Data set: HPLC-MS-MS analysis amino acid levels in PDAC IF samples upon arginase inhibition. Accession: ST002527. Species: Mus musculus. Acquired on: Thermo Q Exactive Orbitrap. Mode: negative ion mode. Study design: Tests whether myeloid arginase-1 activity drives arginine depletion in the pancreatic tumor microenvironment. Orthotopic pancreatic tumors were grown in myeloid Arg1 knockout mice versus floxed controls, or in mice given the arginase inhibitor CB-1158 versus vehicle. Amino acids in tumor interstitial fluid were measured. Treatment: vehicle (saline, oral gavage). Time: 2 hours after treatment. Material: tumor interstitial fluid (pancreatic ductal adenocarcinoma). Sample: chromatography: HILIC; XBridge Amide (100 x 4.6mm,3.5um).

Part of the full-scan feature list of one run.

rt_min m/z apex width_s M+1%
4.53 333.2075 2.5e4 15 -
4.53 198.8400 1.6e4 13 -
4.56 231.9922 1.4e5 33 -
4.56 126.9012 8.3e4 15 -
4.56 175.0249 6.7e4 42 -
4.56 219.9775 3.8e4 57 -
4.56 211.8827 3.2e4 31 -
4.56 148.9703 2.7e4 42 -
4.56 214.0335 2.7e4 31 -
4.58 110.9758 1.7e5 55 -
4.58 105.9604 5.1e4 67 -
4.58 140.0355 2.8e4 61 -
4.58 165.0670 2.1e4 48 -
4.61 159.0858 2.2e4 40 -
4.61 193.8542 1.8e4 15 -
4.65 231.1756 2.5e4 25 -
4.68 209.9491 5.9e5 31 10
4.68 261.8127 1.6e5 41 -
4.68 141.0117 7.9e4 46 -
4.68 130.9922 6.9e4 44 -
4.68 225.9268 5.6e4 34 -
4.68 189.8615 5.2e4 38 -
4.68 182.9302 5.1e4 34 -
4.68 216.8805 4.4e4 38 -
4.68 191.8583 3.7e4 38 -
4.68 369.2289 3.7e4 39 -
4.68 255.8221 3.5e4 29 -
4.68 257.8193 2.5e4 28 -
4.68 156.9376 2.1e4 12 -
4.68 150.0562 2.0e4 13 -
4.68 255.2190 1.9e4 21 -
4.70 316.7394 2.7e5 19 -
4.70 224.8035 2.6e5 23 -
4.70 226.8013 2.0e5 22 -
4.70 197.8080 2.0e5 35 -
4.70 383.2443 1.2e5 17 25
4.70 318.7377 1.1e5 20 -
4.70 353.0734 7.0e4 15 -
4.70 226.8301 6.4e4 13 -
4.70 401.2413 4.9e4 29 -
4.70 228.7987 4.3e4 17 -
4.70 280.1999 4.2e4 35 -
4.70 190.8598 3.0e4 44 -
4.70 380.7148 3.0e4 16 -
4.70 236.9529 2.9e4 26 -
4.70 218.8764 2.8e4 32 -
4.70 143.0544 2.4e4 58 -
4.70 183.0494 2.4e4 39 -
4.70 192.8564 2.3e4 17 -
4.70 257.1761 2.3e4 25 -
4.70 126.9571 2.2e4 7 -
4.70 160.9077 2.1e4 19 -
4.70 124.9914 1.7e4 12 -
4.73 66.0113 2.6e4 9 -
4.73 184.9274 1.9e4 25 -
4.73 309.2804 1.8e4 10 -
4.75 111.9613 4.0e4 48 -
4.75 270.7782 2.2e4 13 -
4.78 288.1566 1.1e5 25 -
4.78 256.9706 6.5e4 12 -
4.78 268.7788 3.0e4 16 -
4.78 110.0360 2.0e4 42 -
4.80 99.0199 1.8e4 9 -
4.85 134.8653 2.5e5 34 -
4.85 169.8777 9.7e4 42 -
4.85 171.8317 5.7e4 28 -
4.85 156.9447 3.5e4 42 -
4.85 304.0756 3.1e4 21 -
4.85 148.0616 2.4e4 16 -
4.85 66.0107 2.4e4 19 -
4.85 173.0820 2.2e4 31 -
4.85 79.0304 2.2e4 21 -
4.85 138.8602 2.1e4 18 -
4.87 158.9392 7.1e5 44 -
4.87 132.8680 3.9e5 35 -
4.87 195.8109 1.3e5 34 -
4.87 243.8993 1.2e5 31 -
4.87 136.8632 1.0e5 35 -
4.87 199.8050 9.6e4 25 -
4.87 65.0161 2.3e4 25 -
4.87 372.2757 1.9e4 6 -
4.87 365.2468 1.7e4 10 -
4.90 112.9225 7.6e4 68 -
4.90 245.8948 4.6e4 29 -
4.90 136.8987 4.0e4 25 -
4.90 114.9207 2.5e4 32 -
4.90 223.7983 1.8e4 13 -
4.90 367.3586 1.5e4 13 -
4.92 238.0088 7.7e4 28 -
4.92 171.8744 3.7e4 64 -
4.95 135.0199 2.6e4 26 -
4.95 134.9374 1.9e4 22 -
4.95 199.0976 1.6e4 10 -
4.95 115.0514 1.5e4 7 -
4.97 73.0296 5.3e5 231 -
4.97 134.8996 3.7e4 34 -
4.97 186.1137 2.4e4 29 -
4.97 157.0621 2.1e4 15 -
4.97 169.8746 2.0e4 13 -
4.97 60.0297 1.6e4 19 -
5.00 109.0043 6.3e4 65 -
5.00 160.8685 4.0e4 34 -
5.00 97.0406 2.8e4 35 -
5.00 113.0609 1.7e4 18 -
5.00 141.0782 1.7e4 16 -
5.02 308.9112 2.8e4 16 -
5.02 65.0163 2.4e4 10 -
5.02 213.1859 2.1e4 16 -
5.04 237.0082 2.6e5 32 -
5.04 105.0458 1.2e5 162 -
5.04 167.8369 1.0e5 26 -
5.04 155.8658 9.7e4 34 -
5.04 85.0047 9.2e4 75 -
5.04 138.8901 5.7e4 34 -
5.04 398.0319 5.3e4 71 -
5.04 161.9137 4.0e4 35 -
5.04 239.0673 2.0e4 18 -
5.07 132.9003 3.7e5 34 -
5.07 153.8687 1.4e5 34 -
5.07 169.8341 1.2e5 28 -
5.07 159.9393 1.1e5 38 -
5.07 146.0249 4.6e4 59 -
5.07 60.0197 3.7e4 6 -
5.07 182.9888 2.5e4 21 -
5.07 339.3271 1.9e4 12 -
5.07 62.0061 1.8e4 29 -
5.09 162.9400 5.5e5 22 -
5.09 91.0303 2.6e5 68 -
5.09 219.0146 2.0e5 28 -
5.09 159.9654 2.0e5 23 -
5.09 96.0092 4.7e4 75 -
5.09 164.9381 4.4e4 9 -
5.09 263.0158 4.0e4 16 -
5.12 137.9180 2.7e5 10 -
5.12 143.9915 2.2e5 44 -
5.12 287.0021 4.4e4 25 -
5.12 211.8509 3.7e4 10 -
5.12 208.8764 3.3e4 9 -
5.12 188.0719 2.6e4 19 -
5.12 267.8119 2.5e4 6 -
5.12 66.0115 2.1e4 16 -
5.12 99.0199 2.1e4 6 -
5.14 121.9441 2.9e5 12 -
5.14 125.9003 1.4e5 13 -
5.14 182.8347 1.3e5 7 -
5.14 208.9751 7.2e4 12 -
5.14 191.1078 5.9e4 31 -
5.14 209.8537 4.8e4 10 -
5.14 61.9900 4.5e4 22 -
5.14 61.9896 4.0e4 16 -
5.14 106.0411 3.4e4 37 -
5.14 141.0246 3.1e4 70 -
5.14 112.9994 2.6e4 61 -
5.14 157.0443 2.2e4 25 -
5.17 94.9251 5.9e5 7 -
5.17 134.9436 4.6e5 10 -
5.17 118.9696 4.4e5 10 -
5.17 130.9574 4.3e5 9 -
5.17 158.9120 3.5e5 48 -
5.17 160.9115 3.2e5 52 -
5.17 160.9355 2.0e5 23 -
5.17 194.9060 1.8e5 6 -
5.17 192.9587 1.7e5 9 -
5.17 254.9680 1.6e5 10 -
5.17 112.8961 1.5e5 7 -
5.17 238.9939 1.5e5 10 -
5.17 210.9317 1.4e5 7 -
5.17 167.8777 1.1e5 64 -
5.17 258.7644 9.4e4 6 -
5.17 175.0015 9.3e4 7 -
5.17 383.0028 9.2e4 13 -
5.17 230.9234 9.0e4 7 -
5.17 295.2280 8.9e4 13 -
5.17 96.9220 8.7e4 7 -
5.17 316.7231 7.5e4 6 -
5.17 336.9714 7.5e4 7 -
5.17 214.9496 6.7e4 6 -
5.17 256.7671 6.4e4 6 -
5.17 138.0197 6.4e4 23 -
5.17 163.8405 6.3e4 6 -
5.17 242.7905 6.2e4 6 -
5.17 332.6976 6.1e4 6 -
5.17 166.8607 5.9e4 6 -
5.17 168.8579 5.9e4 7 -
5.17 260.7615 5.8e4 7 -
5.17 318.7205 5.8e4 6 -
5.17 304.8561 5.6e4 6 -
5.17 94.0298 5.5e4 25 -
5.17 286.9118 5.2e4 6 -
5.17 300.7489 5.1e4 6 -
5.17 186.8289 5.0e4 6 -
5.17 168.9143 4.7e4 7 -
5.17 165.8375 4.6e4 6 -
5.17 206.8790 4.6e4 7 -
5.17 162.8427 4.4e4 6 -
5.17 282.8090 4.3e4 6 -
5.17 320.9971 4.1e4 6 -
5.17 92.0256 4.0e4 63 -
5.17 157.0057 3.4e4 18 -
5.17 180.0378 3.3e4 10 -
5.17 164.8397 3.2e4 15 -
5.17 384.9997 3.0e4 22 -
5.17 99.9255 2.8e4 28 -
5.17 62.9853 2.6e4 26 -
5.19 179.0383 7.6e5 16 5
5.19 119.0171 7.6e5 17 -
5.19 99.0087 6.6e5 12 -
5.19 111.0088 6.2e5 13 -
5.19 117.9288 4.6e5 7 -
5.19 393.2781 3.7e5 10 -
5.19 98.0247 2.9e5 20 -
5.19 173.0045 2.5e5 7 -
5.19 115.0038 2.2e5 19 -
5.19 114.9342 1.9e5 7 -
5.19 391.9781 1.9e5 7 -
5.19 156.0015 1.3e5 12 -
5.19 114.9363 1.2e5 35 -
5.19 156.9979 1.2e5 17 -
5.19 187.0401 1.1e5 7 -
5.19 121.0314 8.6e4 9 -
5.19 94.9807 8.2e4 13 -
5.19 141.0115 7.1e4 21 -
5.19 156.9842 6.4e4 25 -
5.19 141.0125 5.9e4 15 -
5.19 63.9925 5.5e4 44 -
5.19 156.9379 2.3e4 22 -
5.22 165.0195 7.2e5 10 -
5.22 135.9452 5.5e5 7 -
5.22 85.0299 4.6e5 13 -
5.22 269.2121 3.9e5 7 -
5.22 172.9581 3.4e5 10 -
5.22 216.0149 3.2e5 12 -
5.22 271.2278 2.7e5 6 -
5.22 293.1760 2.5e5 6 -
5.22 289.0565 2.4e5 12 -
5.22 301.0519 2.3e5 6 -
5.22 137.9407 2.2e5 6 -
5.22 263.0408 2.2e5 4 -
5.22 151.0402 2.1e5 7 -
5.22 311.1688 1.9e5 7 -
5.22 395.2750 1.3e5 9 -
5.22 152.9961 1.3e5 6 -
5.22 325.1846 1.2e5 7 -
5.22 169.1235 1.2e5 9 -
5.22 243.0274 8.6e4 10 -
5.22 83.0141 7.0e4 13 -
5.22 94.9906 5.9e4 10 -
5.22 120.0166 5.5e4 9 -
5.22 299.2596 5.4e4 7 -
5.22 206.1634 4.3e4 26 -
5.22 186.0773 3.9e4 45 -
5.22 93.0095 2.8e4 31 -
5.24 243.1965 6.0e5 7 -
5.24 447.1347 4.9e5 6 -
5.24 177.0406 3.6e5 7 -
5.24 181.0508 2.9e5 7 -
5.24 163.0402 2.8e5 7 -
5.24 313.2386 2.4e5 7 -
5.24 211.0589 1.9e5 10 -
5.24 267.0905 1.6e5 7 -
5.24 167.1079 1.2e5 6 -
5.24 191.0563 1.2e5 9 -
5.24 275.1418 1.2e5 6 -
5.24 239.9974 1.0e5 6 -
5.24 227.1654 8.0e4 10 -
5.24 175.0250 7.5e4 16 -
5.24 497.1672 7.2e4 7 -
5.24 198.0409 5.1e4 10 -
5.24 168.0305 5.0e4 17 -
5.24 155.1079 4.9e4 7 -
5.26 185.1185 7.3e5 7 12
5.26 202.0511 7.2e5 10 13
5.26 237.1497 6.0e5 6 -
5.26 131.0600 4.6e5 6 -
5.26 253.1447 3.7e5 6 -
5.26 211.1340 3.5e5 7 -
5.26 481.2813 2.6e5 6 -
5.26 160.0405 2.3e5 7 -
5.26 171.0777 2.2e5 6 -
5.26 227.0328 2.1e5 7 -
5.26 205.0354 2.1e5 8 -
5.26 335.2231 2.0e5 7 -
5.26 141.0922 1.7e5 8 -
5.26 177.0923 1.7e5 6 -
5.26 250.1660 1.4e5 6 -
5.26 183.1028 1.3e5 8 -
5.26 221.0819 1.2e5 6 -
5.26 163.0766 1.2e5 6 -
5.26 163.0613 1.1e5 8 -
5.26 207.1027 1.1e5 7 -
5.26 467.2031 1.0e5 6 -
5.26 321.0833 9.8e4 6 -
5.26 199.1340 9.8e4 14 -
5.26 197.1185 9.3e4 7 -
5.26 285.2071 9.1e4 6 -
5.26 315.2546 8.9e4 7 -
5.26 379.2494 8.7e4 6 -
5.26 252.1605 8.4e4 6 -
5.26 209.1183 7.7e4 7 -
5.26 201.1498 7.6e4 7 -
5.26 287.2229 7.5e4 6 -
5.26 95.0251 7.5e4 24 -
5.26 481.1876 7.1e4 7 -
5.26 142.9986 7.1e4 6 -
5.26 209.0948 6.9e4 8 -
5.26 337.2385 6.9e4 7 -
5.26 496.2744 6.6e4 4 -
5.26 126.0561 6.6e4 11 -
5.26 281.0432 6.2e4 7 -
5.26 153.0558 5.9e4 9 -
5.26 155.0716 4.9e4 22 -
5.26 343.1400 4.7e4 6 -
5.26 341.2704 4.4e4 6 -
5.26 143.0349 3.9e4 111 -
5.26 202.9885 2.8e4 11 -
5.29 333.2075 3.7e5 7 22
5.29 229.0578 3.6e5 7 -
5.29 101.0607 2.6e5 11 -
5.29 114.0197 2.5e5 11 -
5.29 483.1767 2.1e5 7 -
5.29 173.1184 1.8e5 7 -
5.29 353.2340 1.8e5 8 -
5.29 178.0511 1.5e5 6 -
5.29 226.1450 1.4e5 7 -
5.29 164.0355 1.3e5 7 -
5.29 315.1967 1.2e5 6 -
5.29 283.1916 9.4e4 6 -
5.29 281.1761 7.0e4 6 -
5.29 329.2339 6.7e4 7 -
5.29 227.1290 6.5e4 7 -
5.29 250.1448 5.5e4 6 -
5.29 162.0562 5.3e4 8 -
5.29 87.0202 5.0e4 6 -
5.29 339.2544 4.7e4 6 -
5.29 239.1291 4.5e4 11 -
5.29 363.2546 4.4e4 6 -
5.29 313.1294 2.9e4 9 -
5.31 355.2242 5.4e5 9 20
5.31 389.1919 2.3e5 9 -
5.31 414.2135 7.5e4 7 -
5.31 127.0766 5.4e4 13 -
5.31 389.2103 4.5e4 7 -
5.31 201.1133 4.4e4 10 -
5.31 192.0667 2.3e4 16 -
5.33 115.0765 6.1e5 13 7
5.33 498.2896 1.9e5 9 -
5.33 487.2372 9.6e4 6 -
5.33 154.0371 5.0e4 6 -
5.33 255.1601 5.0e4 10 -
5.33 141.0108 4.5e4 13 -
5.33 349.1062 3.5e4 6 -
5.36 225.1609 7.4e5 9 12
5.36 361.1805 5.8e5 7 13
5.36 121.0409 2.2e5 9 -
5.36 288.1565 2.1e5 7 -
5.36 268.1666 1.8e5 9 -
5.36 79.9575 1.3e5 9 -
5.36 136.0117 7.9e4 9 -
5.36 160.9354 5.2e4 26 -
5.36 222.1137 4.7e4 7 -
5.36 327.0395 4.6e4 7 -
5.36 181.0620 4.1e4 10 -
5.36 113.0609 3.5e4 37 -
5.36 445.1870 3.2e4 53 -
5.38 309.0288 6.7e5 9 11
5.38 271.1663 2.3e5 9 -
5.38 359.1902 2.0e5 11 22
5.38 237.0980 1.1e5 9 -
5.38 267.0275 7.8e4 11 -
5.38 257.1760 6.7e4 14 -
5.38 147.0123 5.0e4 9 -
5.38 325.1847 4.2e4 33 -
5.38 269.0248 2.6e4 6 -
5.38 417.3518 2.1e4 12 -
5.40 341.2085 6.3e5 9 20
5.40 474.2644 9.9e4 12 23
5.40 115.0352 5.2e4 13 -
5.40 204.1242 5.0e4 10 -
5.40 393.2291 3.5e4 9 -
5.40 141.0244 2.2e4 12 -
5.43 254.9817 4.7e5 14 8
5.43 183.0664 1.0e5 13 -
5.43 240.1009 5.9e4 10 -
5.43 141.0226 5.6e4 33 -
5.43 122.0724 3.8e4 48 -
5.43 220.0954 3.3e4 7 -
5.45 92.9280 1.4e5 16 -
5.45 167.8369 3.7e4 20 -
5.45 126.0313 3.4e4 14 -
5.45 156.9448 1.6e4 12 -
5.48 125.0300 5.0e4 12 -
5.48 253.0750 3.4e4 16 -
5.48 71.0503 2.8e4 10 -
5.50 149.0609 5.8e5 13 8
5.50 197.0432 1.5e5 12 -
5.50 213.0171 1.1e5 16 -
5.50 149.0009 8.4e4 12 -
5.50 156.9976 7.9e4 9 -
5.50 321.1013 5.8e4 10 -
5.50 307.0692 5.5e4 12 -
